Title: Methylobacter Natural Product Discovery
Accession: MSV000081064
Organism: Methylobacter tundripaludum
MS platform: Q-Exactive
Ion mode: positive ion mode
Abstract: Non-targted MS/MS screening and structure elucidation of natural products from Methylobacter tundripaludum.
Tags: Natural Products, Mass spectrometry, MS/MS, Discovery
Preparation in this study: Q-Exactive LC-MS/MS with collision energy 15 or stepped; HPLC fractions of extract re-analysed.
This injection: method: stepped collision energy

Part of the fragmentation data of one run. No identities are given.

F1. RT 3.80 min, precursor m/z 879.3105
879.3116(100);477.1432(21);459.1326(57);441.1220(3);327.0385(7);309.0276(10);243.0903(7);241.0747(6);239.0227(9);223.0279(5);221.0123(6);161.0122(4);143.0016(4);116.9859(3)

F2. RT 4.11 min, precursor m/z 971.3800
870.3179(8);800.8922(7);734.3300(7);470.1120(100);454.1398(100);452.1013(11);436.1297(31);428.1031(8);411.0756(12);344.0694(11);339.0392(26);326.0585(92);324.0651(9);321.0280(21)

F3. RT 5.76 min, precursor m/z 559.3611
559.3613(79);527.3345(100)

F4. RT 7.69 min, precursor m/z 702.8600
566.8890(13);498.9013(8);430.9139(38);362.9266(11);226.9517(100);158.9642(60);90.9767(50)
